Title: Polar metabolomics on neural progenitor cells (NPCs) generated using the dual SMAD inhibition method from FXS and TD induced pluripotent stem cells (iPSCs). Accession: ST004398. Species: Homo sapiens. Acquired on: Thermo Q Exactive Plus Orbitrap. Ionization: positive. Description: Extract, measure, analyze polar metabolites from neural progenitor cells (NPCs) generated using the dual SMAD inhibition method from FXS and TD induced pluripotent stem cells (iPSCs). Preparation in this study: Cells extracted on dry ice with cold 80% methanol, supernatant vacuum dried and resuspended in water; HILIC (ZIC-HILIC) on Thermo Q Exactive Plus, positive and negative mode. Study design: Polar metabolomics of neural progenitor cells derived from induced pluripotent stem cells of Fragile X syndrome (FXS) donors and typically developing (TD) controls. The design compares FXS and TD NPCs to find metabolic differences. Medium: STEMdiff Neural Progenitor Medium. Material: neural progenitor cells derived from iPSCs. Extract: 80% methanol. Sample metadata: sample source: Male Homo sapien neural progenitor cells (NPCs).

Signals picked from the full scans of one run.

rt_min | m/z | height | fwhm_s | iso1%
4.04 | 352.248 | 5.2e4 | 24 | -
4.07 | 128.107 | 1.4e5 | 183 | -
4.07 | 141.051 | 6.4e4 | 37 | -
4.07 | 286.237 | 6.2e4 | 34 | -
4.07 | 105.074 | 6.0e4 | 9 | -
4.07 | 236.149 | 5.9e4 | 9 | -
4.09 | 189.123 | 6.6e4 | 32 | -
4.09 | 205.064 | 6.5e4 | 11 | -
4.09 | 105.070 | 5.1e4 | 13 | -
4.12 | 149.096 | 7.3e4 | 73 | -
4.12 | 186.112 | 5.6e4 | 24 | -
4.14 | 489.212 | 1.5e5 | 16 | -
4.14 | 225.196 | 8.2e4 | 89 | -
4.14 | 146.154 | 8.1e4 | 57 | -
4.14 | 172.043 | 7.4e4 | 30 | -
4.14 | 448.290 | 6.3e4 | 77 | -
4.14 | 129.055 | 5.5e4 | 50 | -
4.14 | 267.083 | 5.4e4 | 14 | -
4.14 | 173.165 | 5.1e4 | 21 | -
4.14 | 97.992 | 4.9e4 | 14 | -
4.16 | 107.061 | 5.1e5 | 63 | -
4.16 | 169.134 | 4.8e5 | 37 | -
4.16 | 172.112 | 3.8e5 | 66 | -
4.16 | 279.093 | 3.6e5 | 6 | -
4.16 | 129.139 | 3.3e5 | 6 | -
4.16 | 109.076 | 3.3e5 | 82 | -
4.16 | 125.082 | 3.2e5 | 217 | -
4.16 | 139.123 | 3.0e5 | 80 | -
4.16 | 168.069 | 3.0e5 | 6 | -
4.16 | 200.143 | 2.8e5 | 6 | -
4.16 | 217.105 | 2.4e5 | 6 | -
4.16 | 197.165 | 2.4e5 | 9 | -
4.16 | 261.131 | 2.1e5 | 7 | -
4.16 | 157.079 | 2.1e5 | 7 | -
4.16 | 131.162 | 2.1e5 | 187 | -
4.16 | 138.066 | 2.1e5 | 181 | -
4.16 | 298.347 | 2.1e5 | 91 | -
4.16 | 125.107 | 2.1e5 | 67 | -
4.16 | 154.097 | 1.9e5 | 180 | -
4.16 | 213.160 | 1.7e5 | 81 | -
4.16 | 123.092 | 1.7e5 | 7 | -
4.16 | 120.102 | 1.5e5 | 13 | -
4.16 | 243.185 | 1.4e5 | 33 | -
4.16 | 280.169 | 1.4e5 | 20 | -
4.16 | 138.103 | 1.4e5 | 111 | -
4.16 | 185.128 | 1.4e5 | 37 | -
4.16 | 137.071 | 1.4e5 | 116 | -
4.16 | 135.067 | 1.3e5 | 106 | -
4.16 | 282.053 | 1.1e5 | 26 | -
4.16 | 161.082 | 1.0e5 | 77 | -
4.16 | 368.425 | 1.0e5 | 143 | -
4.16 | 162.103 | 9.7e4 | 56 | -
4.16 | 151.087 | 9.6e4 | 130 | -
4.16 | 141.102 | 9.4e4 | 94 | -
4.16 | 175.090 | 8.3e4 | 20 | -
4.16 | 112.076 | 7.8e4 | 23 | -
4.16 | 188.107 | 7.8e4 | 62 | -
4.16 | 126.091 | 7.8e4 | 33 | -
4.16 | 172.146 | 7.7e4 | 99 | -
4.16 | 167.082 | 6.8e4 | 60 | -
4.16 | 208.133 | 6.7e4 | 56 | -
4.16 | 204.088 | 6.7e4 | 17 | -
4.16 | 550.628 | 6.1e4 | 14 | -
4.19 | 306.072 | 1.1e5 | 28 | -
4.19 | 400.244 | 9.3e4 | 151 | -
4.19 | 284.295 | 9.1e4 | 171 | -
4.19 | 200.237 | 8.6e4 | 64 | -
4.19 | 343.189 | 8.3e4 | 24 | -
4.19 | 105.045 | 7.9e4 | 44 | -
4.19 | 213.094 | 7.3e4 | 20 | -
4.19 | 213.123 | 6.6e4 | 44 | -
4.19 | 731.606 | 5.6e4 | 14 | -
4.19 | 185.092 | 5.2e4 | 24 | -
4.21 | 433.203 | 5.6e5 | 16 | -
4.21 | 222.130 | 2.7e5 | 14 | -
4.21 | 676.294 | 2.2e5 | 18 | -
4.21 | 683.306 | 2.0e5 | 13 | 71
4.21 | 222.098 | 1.9e5 | 17 | -
4.21 | 709.390 | 1.7e5 | 11 | -
4.21 | 309.184 | 1.6e5 | 18 | -
4.21 | 97.040 | 1.4e5 | 173 | -
4.21 | 83.086 | 1.1e5 | 33 | -
4.21 | 80.050 | 1.1e5 | 31 | -
4.21 | 76.257 | 1.0e5 | 11 | -
4.21 | 222.144 | 1.0e5 | 16 | -
4.21 | 223.734 | 1.0e5 | 17 | -
4.21 | 509.170 | 6.8e4 | 9 | -
4.21 | 283.168 | 6.8e4 | 13 | -
4.21 | 307.106 | 6.6e4 | 24 | -
4.21 | 100.824 | 5.1e4 | 10 | -
4.23 | 481.180 | 2.9e5 | 16 | -
4.23 | 455.185 | 2.3e5 | 19 | -
4.23 | 321.220 | 8.2e4 | 19 | -
4.23 | 219.134 | 7.7e4 | 20 | -
4.23 | 923.396 | 7.5e4 | 10 | -
4.23 | 158.118 | 6.4e4 | 20 | -
4.23 | 76.076 | 6.3e4 | 47 | -
4.26 | 295.205 | 2.4e5 | 23 | -
4.26 | 487.189 | 2.0e5 | 19 | -
4.26 | 201.196 | 1.9e5 | 33 | -
